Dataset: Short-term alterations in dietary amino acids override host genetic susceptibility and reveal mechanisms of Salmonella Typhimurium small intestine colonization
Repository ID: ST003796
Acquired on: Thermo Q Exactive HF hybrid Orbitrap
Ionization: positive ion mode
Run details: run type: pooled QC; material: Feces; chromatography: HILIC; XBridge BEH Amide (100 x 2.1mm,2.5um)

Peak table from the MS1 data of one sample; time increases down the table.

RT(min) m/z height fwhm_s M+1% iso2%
9.21 811.400 5.4e5 8 36 -
9.21 677.341 3.9e5 5 52 -
9.22 175.128 1.6e6 3 - -
9.22 175.131 6.7e5 2 - -
9.22 433.204 5.3e5 6 - -
9.23 347.177 7.7e5 5 41 -
9.23 677.675 4.2e5 4 - -
9.24 265.195 5.9e5 6 - -
9.25 414.236 4.8e5 6 90 -
9.26 276.119 2.0e6 5 13 -
9.26 220.093 5.6e5 5 - -
9.26 618.321 5.4e5 6 31 -
9.26 543.398 4.7e5 6 - -
9.27 343.209 6.3e5 7 18 -
9.27 375.244 5.3e5 5 11 -
9.29 333.213 1.4e6 5 20 -
9.29 360.224 2.4e6 5 16 -
9.29 235.093 2.0e6 5 10 -
9.29 568.284 6.1e5 5 24 -
9.30 466.215 2.5e6 5 20 5
9.31 461.272 7.9e5 5 24 -
9.31 733.363 5.0e5 5 49 -
9.31 278.123 4.8e5 6 - -
9.31 247.104 9.9e5 4 10 -
9.32 329.193 2.2e6 6 14 -
9.32 786.878 4.1e5 5 76 -
9.32 147.113 2.2e6 1 - -
9.32 373.218 5.5e5 7 - -
9.33 279.210 1.1e6 6 35 -
9.33 323.128 5.4e5 5 - -
9.33 323.145 1.3e6 5 12 -
9.33 663.854 5.6e5 5 29 -
9.34 301.151 1.4e6 4 12 -
9.34 244.166 2.3e6 19 13 -
9.34 315.203 5.7e5 14 - -
9.34 623.315 4.6e5 5 35 -
9.34 360.150 4.5e5 6 - -
9.35 129.102 1.5e6 1 - -
9.35 417.187 8.1e5 6 20 -
9.36 435.240 3.0e6 5 48 -
9.36 388.255 4.4e5 5 - -
9.37 501.303 1.9e6 6 20 6
9.37 234.181 8.9e5 6 - -
9.37 869.473 7.0e5 6 - -
9.38 118.086 8.4e5 23 - -
9.38 827.990 5.8e5 6 94 -
9.38 631.313 4.9e5 6 - -
9.39 246.181 1.5e6 5 - -
9.39 112.076 4.1e5 6 - -
9.40 249.072 8.8e5 7 11 -
9.40 426.246 6.1e5 9 - -
9.40 293.218 9.7e5 5 - -
9.40 169.095 3.9e5 6 - -
9.40 102.091 3.8e5 6 - -
9.41 850.390 1.6e6 7 15 -
9.41 258.128 7.3e5 6 10 -
9.41 637.543 9.5e5 6 121 -
9.41 398.178 6.6e5 6 19 -
9.41 347.229 4.6e5 5 - -
9.42 328.187 3.0e6 5 - -
9.42 174.135 1.6e6 5 7 -
9.42 849.721 1.6e6 6 146 -
9.42 637.793 1.4e6 6 42 -
9.42 349.135 6.2e5 12 19 -
9.42 130.082 6.1e5 4 - -
9.42 378.114 5.2e5 9 - -
9.42 400.719 5.2e5 5 - -
9.42 851.058 4.3e5 7 - -
9.42 850.724 1.0e6 6 - -
9.42 844.507 5.0e5 5 - -
9.43 350.119 9.4e5 6 18 -
9.43 515.319 5.7e5 6 - -
9.43 422.757 2.2e6 7 51 -
9.43 643.359 4.8e5 4 64 -
9.43 496.225 4.8e5 4 - -
9.44 375.224 1.0e6 6 21 -
9.44 771.399 4.0e5 6 46 -
9.44 406.212 7.2e5 6 - -
9.45 403.193 5.7e5 6 21 -
9.45 475.738 4.8e5 6 54 -
9.46 408.209 5.7e5 4 - -
9.47 262.103 2.6e6 6 11 -
9.47 432.244 3.8e5 9 25 -
9.48 116.071 2.7e6 7 7 -
9.48 115.087 6.5e5 6 - -
9.49 391.146 5.1e5 7 16 -
9.49 374.214 8.4e5 6 - -
9.50 651.282 1.4e6 6 29 10
9.50 614.305 4.1e5 5 - -
9.51 345.213 2.0e6 12 - -
9.51 299.135 1.4e6 5 - -
9.51 461.272 1.2e6 6 - -
9.51 317.193 1.1e6 10 - -
9.51 521.239 9.9e5 6 - -
9.51 557.293 8.2e5 6 53 -
9.51 479.605 6.2e5 5 98 -
9.51 546.325 5.5e5 4 - -
9.51 719.407 5.1e5 5 - -
9.51 465.209 5.4e5 9 - -
9.51 664.363 5.0e5 6 - -
